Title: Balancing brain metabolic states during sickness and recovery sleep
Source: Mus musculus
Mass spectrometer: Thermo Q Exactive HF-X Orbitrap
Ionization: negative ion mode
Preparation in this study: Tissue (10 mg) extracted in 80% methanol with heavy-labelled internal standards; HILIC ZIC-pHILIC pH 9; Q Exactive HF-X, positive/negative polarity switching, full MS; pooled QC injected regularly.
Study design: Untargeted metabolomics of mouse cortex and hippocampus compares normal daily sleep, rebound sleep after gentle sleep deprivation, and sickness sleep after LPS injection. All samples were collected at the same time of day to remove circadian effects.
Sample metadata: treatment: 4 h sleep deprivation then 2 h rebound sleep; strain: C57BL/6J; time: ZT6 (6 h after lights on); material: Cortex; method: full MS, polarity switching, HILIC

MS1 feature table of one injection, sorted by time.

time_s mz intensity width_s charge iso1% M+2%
98 214.054 8.0e5 7 - - -
98 155.071 3.3e5 26 - - -
100 462.299 2.3e6 13 1 32 -
100 480.310 1.8e6 13 1 23 -
100 171.103 1.1e6 17 1 12 -
100 506.325 3.0e5 16 - - -
101 478.294 3.0e6 12 1 24 -
101 70.817 2.3e6 8 - - -
101 109.041 9.3e5 15 - - -
101 91.030 5.3e5 9 - - -
101 99.045 4.2e5 30 - - -
101 148.052 3.9e5 19 - - -
101 145.052 3.5e5 16 - - -
101 105.046 2.9e5 9 - - -
102 452.278 1.7e6 10 1 24 -
102 436.283 8.7e5 11 1 27 -
102 572.219 6.0e5 7 1 28 -
102 483.116 3.9e5 12 - - -
102 163.062 3.9e5 22 - - -
102 628.326 3.0e5 8 - - -
103 101.061 4.6e6 22 - - -
103 93.034 3.9e6 30 - - -
103 300.181 1.9e6 8 1 17 -
103 357.203 1.7e6 7 1 18 -
103 166.994 1.4e6 83 - - -
103 463.283 6.9e5 9 - - -
103 522.356 3.9e5 9 - - -
103 604.326 3.9e5 9 - - -
103 127.040 3.8e5 26 - - -
103 486.344 3.0e5 8 - - -
104 403.020 6.0e5 7 - - -
104 113.061 4.9e5 15 - - -
104 185.082 4.5e5 16 - - -
104 137.024 4.1e5 8 - - -
104 248.080 3.5e5 13 - - -
105 582.342 3.2e6 8 1 35 -
105 584.357 2.3e6 9 1 31 -
105 254.116 1.9e6 6 - - -
105 437.267 1.8e6 9 1 21 -
105 461.268 8.3e5 9 - - -
105 157.087 7.8e5 23 - - -
105 149.061 6.7e5 9 - - -
105 520.341 5.8e5 9 1 29 -
105 341.019 5.1e5 7 - - -
105 171.012 4.5e5 6 - - -
105 170.119 3.3e5 8 - - -
105 490.294 3.2e5 8 - - -
105 311.654 3.1e5 8 - - -
106 131.071 7.8e5 7 - - -
106 468.249 4.8e5 7 - - -
106 152.996 4.6e5 7 - - -
107 494.325 2.1e6 7 1 23 -
107 464.278 1.2e6 7 1 26 -
107 151.040 9.2e5 182 - - -
107 135.045 9.0e5 6 - - -
107 180.019 5.9e5 7 - - -
107 236.106 5.0e5 4 - - -
107 165.056 4.8e5 4 - - -
107 172.098 4.7e5 3 - - -
107 225.186 3.8e5 8 - - -
107 111.045 3.7e5 19 - - -
108 85.029 3.8e6 4 - - -
108 152.535 1.7e6 3 - - -
108 103.040 1.2e6 6 - - -
108 306.076 8.9e5 4 - - -
108 201.113 7.7e5 6 - - -
108 186.113 7.2e5 4 - - -
108 143.035 7.0e5 4 - - -
108 156.067 6.8e5 3 - - -
108 172.134 6.3e5 3 - - -
108 170.082 5.9e5 6 - - -
108 297.134 5.4e5 4 - - -
108 226.108 4.7e5 3 - - -
108 483.249 4.0e5 6 - - -
108 139.040 3.8e5 17 - - -
108 157.050 3.6e5 11 - - -
108 215.129 3.3e5 6 - - -
108 245.103 3.2e5 6 - - -
108 159.103 3.1e5 7 - - -
108 201.077 3.0e5 16 - - -
110 73.029 2.1e6 19 - - -
110 123.022 2.1e6 3 - - -
110 123.056 1.3e6 6 - - -
110 244.119 7.4e5 10 - - -
110 202.039 5.0e5 4 - - -
110 173.045 4.0e5 12 - - -
110 133.992 3.7e5 3 - - -
110 130.051 3.7e5 9 - - -
110 215.092 3.5e5 13 - - -
110 137.036 3.3e5 7 - - -
111 179.011 1.9e6 8 - - -
111 107.036 1.1e6 6 - - -
111 78.959 1.0e6 16 - - -
111 187.098 7.7e5 6 - - -
111 132.057 6.1e5 7 - - -
111 237.091 5.6e5 6 - - -
111 87.009 5.0e5 12 - - -
111 121.052 3.6e5 7 - - -
112 169.098 3.6e6 8 1 8 -
112 96.970 2.0e6 38 - - -
